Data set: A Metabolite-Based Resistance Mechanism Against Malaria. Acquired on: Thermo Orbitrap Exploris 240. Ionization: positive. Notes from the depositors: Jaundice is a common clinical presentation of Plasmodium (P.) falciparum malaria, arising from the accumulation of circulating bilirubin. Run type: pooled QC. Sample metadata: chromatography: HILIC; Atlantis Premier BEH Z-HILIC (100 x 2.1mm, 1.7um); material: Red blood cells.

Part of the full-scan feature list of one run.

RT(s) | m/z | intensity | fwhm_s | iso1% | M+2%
516 | 203.2226 | 5.1e5 | 15 | 11 | -
516 | 261.1304 | 4.0e5 | 17 | 12 | -
516 | 273.1669 | 9.4e4 | 24 | - | -
516 | 349.1827 | 6.1e4 | 12 | - | -
516 | 320.1323 | 5.8e4 | 6 | - | -
516 | 139.0475 | 5.8e4 | 11 | - | -
516 | 217.1042 | 3.9e5 | 14 | 12 | -
517 | 173.0781 | 2.6e5 | 10 | 8 | -
517 | 242.9250 | 2.4e5 | 22 | - | -
517 | 250.0407 | 2.2e5 | 7 | 9 | 34
517 | 331.2086 | 8.5e4 | 20 | - | -
517 | 215.1250 | 8.4e4 | 16 | - | -
517 | 250.1773 | 7.8e4 | 15 | - | -
517 | 582.8613 | 5.2e4 | 12 | - | -
518 | 514.8742 | 7.1e4 | 12 | - | -
518 | 299.1823 | 7.0e4 | 22 | - | -
518 | 182.0897 | 6.1e4 | 11 | - | -
518 | 104.1068 | 5.8e4 | 45 | - | -
518 | 229.1543 | 5.4e4 | 28 | - | -
519 | 146.1649 | 4.1e5 | 23 | 7 | -
519 | 144.1016 | 3.7e5 | 6 | 6 | -
519 | 378.8996 | 1.0e5 | 16 | - | -
519 | 306.8942 | 6.4e4 | 21 | - | -
519 | 368.8708 | 5.2e4 | 11 | - | -
520 | 241.1543 | 1.1e5 | 28 | - | -
520 | 446.8868 | 9.3e4 | 12 | - | -
520 | 117.1384 | 8.1e4 | 63 | - | -
520 | 307.8921 | 8.0e4 | 21 | - | -
520 | 436.8582 | 5.1e4 | 12 | - | -
522 | 194.1172 | 4.5e5 | 23 | - | -
522 | 231.1700 | 6.5e4 | 8 | - | -
524 | 232.8962 | 9.8e4 | 17 | - | -
524 | 307.1432 | 5.9e4 | 11 | - | -
525 | 261.1441 | 3.1e5 | 6 | 14 | -
525 | 72.0806 | 2.5e5 | 24 | - | -
525 | 305.1478 | 1.4e5 | 11 | - | -
527 | 118.0860 | 3.7e5 | 14 | - | -
527 | 113.1071 | 3.6e5 | 18 | - | -
527 | 368.2192 | 7.7e4 | 18 | 27 | -
528 | 130.1588 | 4.4e5 | 23 | - | -
528 | 115.1227 | 3.9e5 | 19 | - | -
528 | 245.1063 | 1.4e5 | 11 | - | -
529 | 118.0860 | 3.8e5 | 4 | - | -
529 | 187.1074 | 1.5e5 | 5 | 9 | -
530 | 69.0446 | 7.3e4 | 64 | - | -
530 | 274.0852 | 7.3e4 | 11 | 14 | -
531 | 90.0911 | 1.1e5 | 64 | - | -
532 | 184.9852 | 3.3e5 | 18 | - | -
533 | 176.0291 | 1.4e5 | 10 | - | -
534 | 261.1441 | 2.4e5 | 6 | - | -
534 | 278.1229 | 8.9e4 | 12 | - | -
535 | 133.0734 | 3.0e5 | 3 | - | -
536 | 176.0402 | 4.7e5 | 5 | - | -
537 | 132.0726 | 3.6e5 | 4 | - | -
537 | 244.0276 | 9.5e4 | 13 | - | -
537 | 86.0598 | 9.1e4 | 10 | - | -
537 | 260.0016 | 5.5e4 | 12 | - | -
538 | 247.1284 | 6.4e4 | 6 | - | -
538 | 408.3677 | 5.1e4 | 57 | - | -
539 | 509.2466 | 3.2e5 | 11 | 18 | -
539 | 88.0755 | 2.5e5 | 40 | - | -
539 | 195.1225 | 2.4e5 | 24 | 14 | -
539 | 249.1553 | 1.4e5 | 11 | 20 | -
539 | 384.1494 | 1.2e5 | 6 | - | -
539 | 225.1264 | 8.5e4 | 56 | - | -
539 | 336.3104 | 6.5e4 | 53 | - | -
539 | 438.1788 | 4.4e5 | 10 | 13 | -
539 | 307.1095 | 4.1e5 | 11 | - | -
539 | 547.2660 | 4.1e5 | 8 | - | -
539 | 152.0218 | 2.0e5 | 13 | - | -
539 | 406.1311 | 1.9e5 | 8 | 20 | -
539 | 247.1396 | 1.4e5 | 9 | - | -
539 | 422.1051 | 1.3e5 | 7 | 24 | -
539 | 700.3171 | 7.7e4 | 8 | - | -
539 | 233.0782 | 7.4e4 | 51 | - | -
539 | 537.2003 | 5.6e4 | 6 | - | -
539 | 482.4042 | 5.6e4 | 25 | - | -
539 | 424.3626 | 5.5e4 | 60 | - | -
539 | 286.1247 | 5.3e4 | 10 | - | -
540 | 132.0793 | 4.2e5 | 10 | - | -
540 | 172.0304 | 2.7e5 | 13 | - | -
540 | 323.0834 | 1.1e5 | 11 | - | -
540 | 616.1754 | 1.0e5 | 57 | - | -
540 | 143.1540 | 1.0e5 | 63 | - | -
540 | 256.9813 | 5.1e4 | 11 | - | -
541 | 132.0798 | 4.9e5 | 6 | - | -
541 | 113.1071 | 3.7e5 | 27 | - | -
541 | 192.0142 | 2.6e5 | 12 | - | -
541 | 432.1707 | 2.1e5 | 10 | 14 | -
541 | 132.0661 | 2.1e5 | 3 | - | -
541 | 132.0817 | 1.8e5 | 6 | - | -
541 | 678.3352 | 1.2e5 | 8 | - | -
541 | 132.0829 | 8.7e4 | 7 | - | -
541 | 454.1527 | 8.4e4 | 9 | - | -
541 | 132.0971 | 7.8e4 | 9 | - | -
542 | 136.0478 | 5.3e5 | 12 | 6 | -
542 | 569.2477 | 1.5e5 | 9 | 22 | -
542 | 264.1428 | 1.4e5 | 9 | - | -
542 | 329.0914 | 1.1e5 | 12 | - | -
542 | 525.2842 | 9.2e4 | 7 | - | -
542 | 548.2702 | 7.5e4 | 8 | - | -
542 | 234.9993 | 6.6e4 | 11 | - | -
542 | 301.1014 | 5.6e4 | 8 | - | -
543 | 133.0737 | 5.4e5 | 7 | 7 | -
543 | 345.0654 | 6.3e4 | 10 | - | -
543 | 473.1141 | 6.0e4 | 8 | - | -
543 | 604.1838 | 5.8e4 | 7 | - | -
543 | 451.1324 | 5.6e4 | 8 | - | -
544 | 115.1227 | 4.1e5 | 7 | - | -
544 | 184.9852 | 3.7e5 | 11 | - | -
544 | 171.0356 | 1.8e5 | 13 | - | -
544 | 342.0450 | 1.3e5 | 8 | - | -
544 | 356.1956 | 9.7e4 | 11 | - | -
544 | 460.1607 | 8.8e4 | 9 | - | -
544 | 388.2536 | 6.3e4 | 60 | - | -
545 | 94.0618 | 1.9e5 | 9 | - | -
545 | 378.1774 | 1.1e5 | 12 | - | -
545 | 172.1329 | 8.3e4 | 62 | - | -
545 | 218.1859 | 5.3e4 | 20 | - | -
545 | 134.0185 | 5.2e4 | 10 | - | -
546 | 400.1594 | 6.7e4 | 5 | - | -
546 | 344.1463 | 5.6e4 | 8 | - | -
547 | 263.0823 | 5.3e5 | 14 | 9 | 6
547 | 114.0660 | 4.6e5 | 17 | - | -
547 | 247.1083 | 3.1e5 | 14 | 8 | 4
547 | 162.1122 | 1.4e5 | 58 | - | -
548 | 115.1228 | 4.1e5 | 15 | - | -
548 | 145.1697 | 5.2e4 | 62 | - | -
549 | 118.0860 | 4.2e5 | 26 | - | -
550 | 122.0810 | 6.4e4 | 10 | - | -
552 | 169.9855 | 2.2e5 | 8 | - | -
552 | 185.9594 | 1.2e5 | 8 | - | -
553 | 74.0600 | 2.2e5 | 13 | - | -
553 | 102.0547 | 1.0e5 | 10 | - | -
554 | 129.0656 | 3.7e5 | 9 | 5 | -
554 | 124.0787 | 2.3e5 | 9 | - | -
554 | 164.0291 | 1.9e5 | 10 | - | -
554 | 180.0031 | 1.1e5 | 11 | - | -
554 | 217.1292 | 8.0e4 | 9 | - | -
556 | 217.1179 | 1.0e5 | 15 | 11 | -
562 | 206.1020 | 5.1e4 | 7 | - | -
563 | 130.1588 | 4.3e5 | 30 | - | -
563 | 194.1172 | 3.9e5 | 37 | - | -
563 | 118.0860 | 3.7e5 | 4 | - | -
563 | 64.0156 | 2.8e5 | 38 | - | -
563 | 102.1275 | 2.0e5 | 74 | - | -
564 | 115.1228 | 4.3e5 | 18 | - | -
564 | 182.1649 | 1.9e5 | 62 | - | -
564 | 100.1118 | 1.4e5 | 62 | 10 | -
564 | 114.0911 | 1.4e5 | 62 | 7 | -
564 | 226.9512 | 9.2e4 | 18 | - | -
564 | 118.1224 | 6.7e4 | 60 | - | -
564 | 159.1489 | 5.7e4 | 63 | - | -
564 | 242.9251 | 6.3e4 | 18 | - | -
564 | 385.1283 | 5.6e4 | 8 | - | -
565 | 114.0660 | 4.0e5 | 12 | - | -
565 | 74.0949 | 1.1e5 | 17 | - | -
567 | 74.0945 | 1.2e5 | 4 | - | -
568 | 151.0962 | 6.7e4 | 62 | - | -
568 | 251.1849 | 5.8e4 | 58 | - | -
569 | 130.1588 | 4.1e5 | 14 | - | -
569 | 144.1380 | 6.9e4 | 64 | - | -
570 | 184.9852 | 3.9e5 | 44 | 7 | -
570 | 184.1805 | 2.7e5 | 64 | - | -
570 | 116.1068 | 9.5e4 | 62 | - | -
570 | 103.1228 | 7.0e4 | 33 | - | -
571 | 139.1227 | 3.1e5 | 69 | - | -
571 | 256.1751 | 1.1e5 | 59 | - | -
571 | 240.1803 | 1.1e5 | 35 | - | -
571 | 375.3211 | 7.0e4 | 32 | - | -
571 | 374.3008 | 5.2e4 | 30 | - | -
572 | 72.0807 | 2.5e5 | 38 | - | -
572 | 156.1493 | 8.2e4 | 40 | - | -
573 | 118.0860 | 3.9e5 | 11 | - | -
573 | 157.1333 | 9.2e4 | 62 | - | -
573 | 327.1294 | 6.6e4 | 10 | - | -
575 | 195.1225 | 2.6e5 | 38 | - | -
575 | 247.1082 | 2.1e5 | 4 | - | -
575 | 167.1540 | 1.4e5 | 67 | - | -
575 | 284.2063 | 9.8e4 | 54 | - | -
575 | 228.1954 | 7.3e4 | 58 | - | -
576 | 299.0433 | 5.0e5 | 5 | - | -
576 | 129.1021 | 1.6e5 | 59 | - | -
576 | 300.2012 | 1.0e5 | 59 | - | -
576 | 190.9791 | 7.5e4 | 57 | - | -
576 | 352.2452 | 7.3e4 | 3 | - | -
576 | 521.1676 | 5.3e5 | 4 | - | -
576 | 189.1231 | 5.1e4 | 4 | - | -
577 | 172.0668 | 3.6e5 | 8 | - | -
577 | 537.1419 | 2.7e5 | 4 | - | -
578 | 81.9209 | 4.1e5 | 12 | - | -
578 | 286.1591 | 3.3e5 | 13 | - | -
578 | 88.0752 | 2.8e5 | 11 | - | -
579 | 864.3197 | 5.4e5 | 6 | 89 | -
579 | 312.1947 | 3.6e5 | 13 | - | -
579 | 856.3324 | 3.2e5 | 10 | - | -
579 | 872.3060 | 2.4e5 | 6 | - | -
579 | 541.1140 | 1.5e5 | 11 | - | -
580 | 537.1156 | 1.7e5 | 5 | - | -
580 | 191.1023 | 1.6e5 | 5 | - | -
581 | 734.2775 | 5.3e5 | 9 | - | -
581 | 760.3598 | 3.8e5 | 12 | - | -
581 | 410.1650 | 3.5e5 | 8 | - | -
581 | 769.2164 | 1.5e5 | 7 | - | -
582 | 855.3297 | 2.1e5 | 7 | - | -
583 | 119.3018 | 3.0e5 | 7 | - | -
583 | 481.1953 | 2.8e5 | 8 | - | -
583 | 296.0228 | 1.9e5 | 14 | - | -
583 | 60.0442 | 1.3e5 | 6 | - | -
584 | 265.1018 | 5.0e5 | 12 | - | -
584 | 503.2001 | 4.8e5 | 9 | - | -
584 | 768.2130 | 4.5e5 | 8 | - | -
584 | 865.3193 | 3.7e5 | 11 | - | -
584 | 241.0932 | 2.9e5 | 7 | - | -
584 | 759.3394 | 2.4e5 | 4 | - | -
584 | 732.3286 | 1.9e5 | 7 | - | -
584 | 60.0275 | 1.8e5 | 8 | - | -
584 | 79.5899 | 1.7e5 | 8 | - | -
584 | 70.0648 | 9.2e4 | 44 | - | -
585 | 99.0909 | 5.1e5 | 8 | - | -
585 | 132.1016 | 4.3e5 | 58 | - | -
585 | 152.0365 | 3.3e5 | 8 | - | -
585 | 99.0897 | 2.9e5 | 10 | - | -
585 | 242.0982 | 2.8e5 | 9 | - | -
585 | 295.0250 | 2.8e5 | 14 | - | -
585 | 302.1140 | 2.7e5 | 14 | - | -
585 | 846.8414 | 2.6e5 | 10 | - | -
585 | 237.0902 | 2.1e5 | 7 | - | -
585 | 726.2907 | 1.5e5 | 9 | - | -
586 | 734.7788 | 4.7e5 | 9 | 60 | -
586 | 521.2409 | 3.1e5 | 13 | - | -
586 | 854.8291 | 3.0e5 | 8 | - | -
586 | 116.0704 | 1.9e5 | 57 | - | -
587 | 114.0660 | 4.7e5 | 86 | - | -
587 | 258.1095 | 4.2e5 | 9 | - | -
587 | 539.1171 | 3.3e5 | 11 | - | -
588 | 618.7360 | 3.5e5 | 5 | 40 | -
588 | 194.1172 | 2.7e5 | 6 | - | -
588 | 83.0602 | 2.5e5 | 62 | - | -
588 | 629.2265 | 1.4e5 | 3 | - | -
588 | 298.1617 | 8.8e4 | 5 | - | -
589 | 759.2661 | 4.8e5 | 4 | - | -
589 | 521.1676 | 4.5e5 | 3 | - | -
589 | 285.1387 | 2.5e5 | 15 | - | -
589 | 72.0806 | 2.3e5 | 3 | - | -
589 | 537.1416 | 2.1e5 | 4 | - | -
589 | 775.2400 | 1.7e5 | 4 | - | -
589 | 277.1043 | 9.5e4 | 20 | - | -
590 | 283.0693 | 4.6e5 | 6 | 9 | -
590 | 351.0568 | 5.4e4 | 5 | - | -
590 | 113.1071 | 4.3e5 | 27 | - | -
590 | 299.0432 | 2.9e5 | 6 | - | -
590 | 88.0755 | 2.6e5 | 16 | - | -
590 | 406.1312 | 1.4e5 | 7 | 16 | -
590 | 422.1052 | 6.7e4 | 6 | - | -
590 | 210.1095 | 5.8e4 | 6 | - | -
591 | 184.1805 | 2.4e5 | 57 | - | -
591 | 182.1649 | 1.9e5 | 149 | - | -
591 | 217.1043 | 1.0e5 | 56 | - | -
591 | 280.1873 | 8.9e4 | 10 | - | -
591 | 144.1381 | 7.3e4 | 157 | - | -
591 | 230.0784 | 6.5e4 | 4 | - | -
591 | 173.0781 | 6.3e4 | 62 | - | -
591 | 380.3365 | 5.7e4 | 115 | - | -
591 | 241.1543 | 5.2e4 | 34 | - | -
592 | 154.1336 | 1.9e5 | 5 | - | -
592 | 384.1495 | 5.3e4 | 7 | - | -
593 | 118.0860 | 4.8e5 | 27 | - | -
593 | 76.0391 | 3.2e5 | 9 | - | -
594 | 194.1172 | 4.3e5 | 18 | - | -
594 | 247.1083 | 4.1e5 | 15 | - | -
594 | 129.1020 | 2.2e5 | 41 | 10 | -
594 | 203.2226 | 1.3e5 | 19 | - | -
594 | 368.2191 | 1.2e5 | 7 | - | -
595 | 472.2393 | 9.3e4 | 8 | 23 | -
595 | 417.2213 | 5.7e4 | 6 | - | -
596 | 184.9852 | 3.3e5 | 6 | - | -
597 | 154.1336 | 3.0e5 | 10 | 9 | -
597 | 375.0650 | 6.4e4 | 12 | - | -
597 | 232.1652 | 6.3e4 | 7 | - | -
597 | 395.2394 | 5.2e4 | 10 | - | -
598 | 131.0530 | 1.7e5 | 4 | - | -
598 | 245.0201 | 1.1e5 | 11 | - | -
599 | 199.1205 | 1.4e5 | 14 | - | -
599 | 162.1122 | 1.2e5 | 19 | - | -
599 | 210.1961 | 1.1e5 | 153 | 17 | -
599 | 198.1291 | 1.1e5 | 16 | - | -
599 | 147.0712 | 9.4e4 | 7 | - | -
599 | 424.3626 | 5.3e4 | 328 | - | -
600 | 88.0755 | 2.3e5 | 16 | - | -
600 | 148.0732 | 2.1e5 | 5 | - | -
600 | 102.1275 | 2.1e5 | 34 | - | -
600 | 147.0721 | 1.9e5 | 6 | - | -
600 | 167.1540 | 1.4e5 | 204 | - | -
600 | 167.0214 | 1.0e5 | 7 | - | -
600 | 293.0838 | 8.6e4 | 6 | - | -
600 | 262.1281 | 8.0e4 | 6 | - | -
600 | 233.0782 | 6.4e4 | 32 | - | -
600 | 251.0982 | 5.7e4 | 9 | - | -
601 | 385.1745 | 3.1e5 | 7 | 18 | -
601 | 207.0139 | 2.4e5 | 13 | - | -
601 | 151.0474 | 1.8e5 | 6 | - | -
601 | 359.0908 | 1.5e5 | 11 | - | -
601 | 371.0465 | 1.5e5 | 9 | - | -
601 | 245.9930 | 1.3e5 | 11 | - | -
601 | 244.0222 | 6.1e4 | 12 | - | -
601 | 530.0809 | 5.5e4 | 5 | - | -
601 | 351.0601 | 5.2e4 | 9 | - | -
602 | 225.1264 | 4.3e5 | 9 | 8 | -
602 | 492.1253 | 2.3e5 | 6 | 17 | -
602 | 101.0707 | 2.2e5 | 8 | - | -
602 | 315.1270 | 2.0e5 | 7 | 13 | -
602 | 252.1438 | 2.0e5 | 10 | 13 | -
602 | 514.1071 | 1.8e5 | 7 | 18 | -
602 | 350.0624 | 1.8e5 | 9 | 10 | -
602 | 372.0442 | 1.7e5 | 9 | - | -
602 | 152.0315 | 1.7e5 | 7 | - | -
602 | 346.0564 | 1.5e5 | 7 | - | -
602 | 496.1308 | 1.5e5 | 6 | 34 | -
602 | 495.1335 | 1.3e5 | 7 | - | -
602 | 349.0646 | 1.2e5 | 9 | - | -
602 | 682.1578 | 1.1e5 | 7 | 26 | -
602 | 477.1608 | 1.1e5 | 6 | - | -
602 | 518.1129 | 8.1e4 | 8 | - | -
602 | 517.1155 | 5.3e4 | 7 | - | -
602 | 503.1733 | 5.1e4 | 8 | - | -
602 | 234.1209 | 4.3e5 | 8 | - | -
602 | 337.1089 | 1.5e5 | 9 | - | -
602 | 527.1414 | 7.8e4 | 10 | - | -
602 | 331.0919 | 7.5e4 | 10 | - | -
602 | 540.0950 | 7.0e4 | 8 | - | -
602 | 373.0417 | 6.6e4 | 9 | - | -
602 | 505.1596 | 6.6e4 | 9 | - | -
602 | 270.1921 | 6.3e4 | 9 | - | -
602 | 191.1135 | 6.0e4 | 8 | - | -
602 | 252.0929 | 5.4e4 | 9 | - | -
602 | 698.1321 | 5.2e4 | 6 | - | -
603 | 132.1017 | 3.2e5 | 57 | - | -
603 | 198.1305 | 5.2e4 | 14 | - | -
604 | 126.0547 | 5.6e4 | 355 | - | -
607 | 115.1227 | 3.8e5 | 19 | - | -
607 | 184.9852 | 3.6e5 | 16 | - | -
608 | 130.1588 | 4.0e5 | 36 | - | -
612 | 72.0807 | 2.5e5 | 75 | 4 | -
612 | 192.9982 | 1.8e5 | 10 | - | -
613 | 177.0243 | 4.2e5 | 8 | 5 | -
613 | 194.1172 | 4.1e5 | 6 | - | -
613 | 191.1387 | 1.2e5 | 8 | - | -
613 | 198.1271 | 9.2e4 | 6 | - | -
613 | 347.0334 | 5.2e4 | 7 | - | -
614 | 331.0595 | 1.0e5 | 7 | - | -
614 | 343.0153 | 8.7e4 | 6 | - | -
614 | 88.0391 | 6.5e4 | 8 | - | -
614 | 116.0340 | 6.2e4 | 6 | - | -
614 | 258.0994 | 5.8e4 | 5 | - | -
614 | 247.1083 | 2.8e5 | 7 | 10 | -
614 | 87.0551 | 2.6e5 | 7 | - | -
614 | 284.1060 | 1.5e5 | 6 | 9 | -
614 | 154.1336 | 1.4e5 | 10 | - | -
614 | 322.0312 | 1.1e5 | 6 | - | -
614 | 155.0425 | 1.1e5 | 6 | - | -
614 | 318.0251 | 1.0e5 | 6 | - | -
614 | 252.1438 | 1.0e5 | 8 | - | -
614 | 344.0131 | 8.9e4 | 7 | - | -
614 | 171.0163 | 8.0e4 | 6 | - | -
614 | 700.8606 | 7.3e4 | 9 | 53 | -
614 | 321.0334 | 7.2e4 | 7 | - | -
614 | 434.1267 | 7.1e4 | 6 | - | -
614 | 277.0615 | 6.1e4 | 6 | - | -
614 | 231.0045 | 5.6e4 | 9 | - | -
615 | 194.1172 | 3.7e5 | 4 | - | -
615 | 537.1939 | 7.7e4 | 4 | - | -
615 | 303.0606 | 7.0e4 | 6 | - | -
615 | 104.1068 | 6.4e4 | 12 | - | -
615 | 472.0604 | 5.5e4 | 6 | - | -
616 | 118.0860 | 4.9e5 | 5 | - | -
616 | 112.0948 | 7.9e4 | 152 | - | -
616 | 199.1205 | 6.5e4 | 11 | - | -
616 | 291.0143 | 6.1e4 | 7 | - | -
617 | 110.0567 | 1.3e5 | 6 | - | -
617 | 365.1047 | 5.5e4 | 7 | - | -
618 | 83.0602 | 1.9e5 | 53 | - | -
618 | 150.0135 | 5.8e4 | 7 | - | -
619 | 75.0933 | 5.7e4 | 143 | - | -
625 | 245.1129 | 1.0e5 | 9 | 13 | -
627 | 255.1006 | 4.5e5 | 8 | 8 | 4
627 | 118.0860 | 4.0e5 | 8 | - | -
627 | 146.1649 | 3.8e5 | 7 | - | -
627 | 115.1227 | 3.8e5 | 22 | - | -
627 | 143.1540 | 8.2e4 | 160 | 10 | -
627 | 159.1489 | 5.9e4 | 182 | - | -
627 | 189.1343 | 1.1e5 | 9 | - | -
627 | 116.1068 | 9.9e4 | 276 | - | -
628 | 184.9852 | 3.8e5 | 42 | - | -
628 | 195.1544 | 1.1e5 | 10 | - | -
630 | 247.0574 | 9.1e4 | 6 | - | -
632 | 194.1172 | 3.5e5 | 7 | - | -
632 | 384.1872 | 1.0e5 | 8 | 19 | -
633 | 593.3445 | 6.3e4 | 12 | 58 | -
637 | 236.0792 | 9.4e4 | 7 | - | -
